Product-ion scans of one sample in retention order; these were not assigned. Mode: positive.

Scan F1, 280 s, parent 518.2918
strong (>30%): 118.0846 151.1152 185.0800 223.1823 227.1257 243.0676 304.1144 305.1380 464.3366 467.2928 481.2977 481.3806 507.4964 515.2551

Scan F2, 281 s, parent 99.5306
strong (>30%): 90.5296

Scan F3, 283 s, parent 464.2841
strong (>30%): 139.1147 160.0179 171.1072 217.1357 227.1261 241.1466 245.1366 259.1606 261.1634 305.1690 323.2153 429.2468 430.2476 447.2717

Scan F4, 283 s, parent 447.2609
strong (>30%): 99.0451 123.0832 125.0961 185.1151 217.1093 227.1345 241.1392 245.1390 259.1490 303.2101 357.1266 411.2389 413.2596 429.2450

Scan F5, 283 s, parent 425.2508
strong (>30%): 121.0975 140.0737 151.1078 159.1151 189.1205 234.1535 263.9658 270.2197 271.1617 295.1506 305.1309 339.6994 378.2884 425.2470

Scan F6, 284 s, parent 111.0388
strong (>30%): 79.0154 88.0064 88.0221 91.0277 97.0296 99.0142 100.0328 111.0405

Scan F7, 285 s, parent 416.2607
strong (>30%): 109.1030 169.1185 173.1179 195.0993 211.1336 212.1381 212.1584 213.1411 227.1259 229.1763 245.1402 286.2033
medium (5-30%): 193.1185 267.0690

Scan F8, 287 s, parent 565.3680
strong (>30%): 109.0614 146.1062 157.0643 177.0571 181.0504 201.1345 215.1220 219.1017 442.1906 491.2966 545.3062 563.2823 563.3442 565.3658

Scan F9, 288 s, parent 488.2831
strong (>30%): 135.0772 163.1160 181.1290 203.1242 209.1117 225.1316 227.1277 228.1347 245.1351 283.1544 388.2903 453.2505 453.3369 454.2473

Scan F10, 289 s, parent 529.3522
strong (>30%): 529.3499
medium (5-30%): 143.1075 149.0961 195.1382 230.0830 232.9414 263.1687 297.1964 335.2441 344.8150 395.4760 467.2796 490.3498 510.3004

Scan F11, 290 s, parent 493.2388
strong (>30%): 161.0960 335.7030 493.2406
medium (5-30%): 84.0489 90.9651 123.0876 177.0900 179.0556 197.1372 257.1951 261.8707 276.7750 289.1942 371.3188

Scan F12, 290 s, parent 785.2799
strong (>30%): 153.0863 159.1064 167.0722 173.0604 249.1643 332.9406 333.2090 350.1400 377.2067 419.2908 472.1266 563.2684 731.4496 785.2884

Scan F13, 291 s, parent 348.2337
strong (>30%): 109.0636 125.0954 143.1059 171.1030 189.1100 189.1370 198.1825 215.1922 247.1695 262.9290 313.2030 313.2266 329.2042 346.2304

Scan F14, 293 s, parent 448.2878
strong (>30%): 109.1009 123.1185 124.0843 125.0917 168.1402 179.1035 207.0987 222.1144 243.1667 261.1924 348.1861 413.2463 414.2634 429.3188

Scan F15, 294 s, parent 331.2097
strong (>30%): 149.0583
medium (5-30%): 83.9650 97.1060 139.1085 147.1172 175.1157 189.1180 237.2237 251.1734 277.2614 279.2310 313.2082 313.2543 315.2100

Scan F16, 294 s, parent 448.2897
strong (>30%): 133.0678 137.0994 142.1708 170.0505 181.1686 227.1235 236.9574 269.1066 283.2482 367.2123 410.1659 413.2500 429.1885 432.2523

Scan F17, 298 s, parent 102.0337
strong (>30%): 79.0199 88.0265 94.0433 97.0321

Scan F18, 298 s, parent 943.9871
strong (>30%): 115.0520 207.0587 228.1394 229.0741 337.1324 369.7424 456.2292 493.1317 645.3892 686.2927 757.2651 850.3672 892.7480 943.9964

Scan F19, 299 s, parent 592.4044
strong (>30%): 138.1582 171.0994 227.1269 229.1324 245.1402 281.1344 337.1018 366.0172 369.1921 421.2511 439.2593 440.2451 557.2982 558.3009

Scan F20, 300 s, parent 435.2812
strong (>30%): 131.0848 133.1091 139.0508 145.0677 193.1219 249.1079 252.8618 279.2311 287.0819 370.1629 389.1762 421.1817 433.2647 435.2768

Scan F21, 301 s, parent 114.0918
strong (>30%): 114.0910
medium (5-30%): 96.0823

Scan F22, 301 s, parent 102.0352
strong (>30%): 79.0235 88.0227 88.5227 90.5240 99.5299
medium (5-30%): 88.0726

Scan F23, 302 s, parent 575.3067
strong (>30%): 133.0977 227.1255 279.2181 315.2210 317.2076 326.9828 363.1518 382.2390 387.2003 391.1989 459.2364 540.3790 557.2778 573.3276

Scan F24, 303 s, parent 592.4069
strong (>30%): 121.1065 179.0744 189.1098 227.1262 245.1407 247.2010 282.9040 352.1967 405.1333 416.2398 439.2668 445.2733 539.3463 562.2504

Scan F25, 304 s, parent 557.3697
strong (>30%): 149.0914 207.0988 215.1398 277.1524 312.0981 333.7139 335.1608 443.2117 491.1342 498.2349 511.7929 519.3625 521.3457 555.3394

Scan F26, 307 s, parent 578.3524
strong (>30%): 129.0860 149.0937 179.1461 213.1160 221.1467 227.1280 277.1522 319.1505 353.2192 355.2163 356.8263 365.2189 543.3155 575.3300

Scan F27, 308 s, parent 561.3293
strong (>30%): 121.1020 125.0939 143.1110 157.0843 191.0665 217.1387 227.0597 293.2141 372.2350 461.1849 527.3143 545.3019 559.3641 561.3360

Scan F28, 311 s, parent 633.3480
strong (>30%): 119.0500 141.0849 159.0838 241.1373 243.0550 264.0563 281.2043 399.2486 415.1814 427.2255 557.1704 581.3967 599.3493 630.3723

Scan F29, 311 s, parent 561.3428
strong (>30%): 180.1079 181.0535 181.1204 195.1632 199.1322 217.1474 266.1796 359.1092 375.2324 429.0675 503.7652 509.3534 519.2760 559.3170

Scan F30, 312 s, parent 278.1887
strong (>30%): 149.0223 203.0903 205.0982 234.1445 278.1850
medium (5-30%): 123.1163 151.0737 161.0128 167.0645 176.1047 220.9398 233.1297 265.7486

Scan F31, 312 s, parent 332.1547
strong (>30%): 97.0649 99.1164 105.0325 121.1151 141.1251 149.0603 171.1047 189.1042 218.0360 273.1295 287.1089 295.2293 313.2966 330.2475

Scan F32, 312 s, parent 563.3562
strong (>30%): 149.0889 189.1151 203.0960 227.1350 251.1578 293.2073 348.9842 357.2396 370.1286 493.3127 515.8482 529.3632 561.3482 563.3502

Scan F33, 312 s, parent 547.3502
strong (>30%): 103.0737 131.0894 143.1110 153.0913 169.1212 333.2092 413.1831 491.3411 502.1338 509.3247 529.3265 532.3403 545.3445 547.3583

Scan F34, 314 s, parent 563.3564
strong (>30%): 84.9333 89.0603 152.0820 171.1032 183.1002 211.1693 231.1759 253.1147 274.1422 336.1439 353.2267 377.1796 498.2812 561.3460

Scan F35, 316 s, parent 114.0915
strong (>30%): 114.0912
medium (5-30%): 96.0862

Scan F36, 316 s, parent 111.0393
strong (>30%): 80.0180 88.0232 93.9566 97.0277 99.0116 105.0122
medium (5-30%): 78.0019 101.9366

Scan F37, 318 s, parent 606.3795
strong (>30%): 125.1184 140.0692 151.1055 209.1112 216.0475 245.0677 265.1366 275.2032 276.1538 291.1619 317.1296 493.2776 551.3209 571.3369

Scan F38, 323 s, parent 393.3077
strong (>30%): 335.2955 393.3039
medium (5-30%): 126.0516 143.1468 181.0671 205.1410 227.1527 234.1903 236.8903 237.1933 306.1564 317.1899 321.1960 375.3175

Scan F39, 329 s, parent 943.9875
strong (>30%): 943.9828
medium (5-30%): 107.0817 265.0102 378.0720 379.2364 406.9876 409.2164 421.3041 437.2054 459.0699 641.2615 658.2956 781.8873 825.4458

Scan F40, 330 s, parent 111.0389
strong (>30%): 88.0241 90.5259 96.0063 97.0296 98.5191 99.5317
medium (5-30%): 84.8234

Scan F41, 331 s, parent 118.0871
strong (>30%): 118.0859
medium (5-30%): 116.9662 118.0480
weak (<5%): 118.1387

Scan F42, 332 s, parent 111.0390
strong (>30%): 87.0050 88.0246 88.1099 97.0277 111.0406

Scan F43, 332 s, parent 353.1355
strong (>30%): 353.1363
medium (5-30%): 87.0440 109.0263 115.0371 133.0954 152.9635 161.0608 171.1360 199.0651 235.1312 269.3286 273.9186 308.1423 320.2313

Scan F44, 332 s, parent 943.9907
strong (>30%): 141.0896 215.0669 223.1320 229.1344 245.1424 293.0407 339.2493 349.0995 411.1291 490.3063 715.2452 871.4704 910.4644 943.9905

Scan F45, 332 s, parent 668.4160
strong (>30%): 123.0965 145.0510 169.1342 175.1037 183.1865 223.1676 305.1798 317.2571 326.1975 333.2093 337.1055 406.1702 656.1251 666.3999

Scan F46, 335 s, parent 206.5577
strong (>30%): 105.0331 178.9969 195.0457 196.0521 197.0081
medium (5-30%): 75.9820 77.0375 123.0833 123.1186 161.0004 187.1439 191.1272 198.0204 204.0491

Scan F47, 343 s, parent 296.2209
strong (>30%): 95.0833 99.0768 107.0468 149.0599 149.0986 155.0975 167.0728 185.0827 189.1096 251.2081 259.1307 277.1754 278.2156 279.9824

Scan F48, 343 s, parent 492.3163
strong (>30%): 99.0807 107.0838 117.0866 161.0607 191.1022 197.1232 211.0769 267.0691 276.1669 307.1065 337.1944 372.7299 377.2149 471.2200

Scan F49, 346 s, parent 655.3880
strong (>30%): 121.1009 167.1048 180.1773 221.1378 231.1457 237.1441 273.1458 317.1294 337.2003 362.1369 509.3580 535.2382 555.1078 566.1832

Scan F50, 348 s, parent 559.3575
strong (>30%): 167.1082 181.1446 213.1180 235.1250 257.1346 261.2150 275.1570 329.1682 352.7226 361.2107 451.3170 503.2926 541.3756 557.3018

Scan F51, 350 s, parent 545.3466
strong (>30%): 104.1077 149.1011 167.0672 182.9901 195.1134 208.0640 212.0804 241.1499 308.1877 312.2035 405.2653 443.8691 542.3137 545.3415

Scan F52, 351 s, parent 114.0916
strong (>30%): 114.0913
weak (<5%): 74.8926

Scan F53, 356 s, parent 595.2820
strong (>30%): 109.0615 141.9646 149.1350 151.1469 189.1096 231.1246 240.2337 245.0768 250.1034 361.2333 368.7453 415.2202 425.2343 595.2854

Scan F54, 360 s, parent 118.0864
strong (>30%): 118.0863
medium (5-30%): 108.9930

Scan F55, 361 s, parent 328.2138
strong (>30%): 91.0562 97.1040 110.0644 123.0832 165.0868 232.1442 248.2602 286.2875
medium (5-30%): 169.2039 169.9728 176.1495 225.1466 231.2364 291.2329

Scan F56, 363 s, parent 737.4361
strong (>30%): 135.1212 145.0988 222.1411 243.1326 245.1844 250.0972 322.1799 348.9062 360.2178 553.3109 590.2162 618.1839 717.4050 735.4591

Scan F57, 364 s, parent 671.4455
strong (>30%): 83.0460 107.0510 109.0284 123.0811 124.0822 134.1133 163.1159 165.0920 184.1213 227.1408 331.2166 336.3264 534.3239 669.4449

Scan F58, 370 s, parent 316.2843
strong (>30%): 149.0566 255.2292 316.2803
medium (5-30%): 106.0879 165.1252 245.0646 254.2484 262.2732 263.1205 263.2270 297.0672 298.1056 298.2154 298.2748

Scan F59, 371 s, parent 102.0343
strong (>30%): 79.0175 88.0231
medium (5-30%): 97.0297

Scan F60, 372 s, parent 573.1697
strong (>30%): 573.1718
medium (5-30%): 123.1141 135.1142 188.0750 192.1121 195.1022 233.0787 275.1998 290.1686 293.2175 315.1995 321.1994 339.2527 509.3849

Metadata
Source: Homo sapiens
Acquired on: maXis
Study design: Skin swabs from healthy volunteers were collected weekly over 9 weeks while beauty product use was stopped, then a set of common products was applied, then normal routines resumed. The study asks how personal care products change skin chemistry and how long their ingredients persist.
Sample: material: skin swab, Foot; clinical group: healthy; method: C18 positive ESI, maXis Q-TOF; time: week 9; treatment: personal products resumed
Project: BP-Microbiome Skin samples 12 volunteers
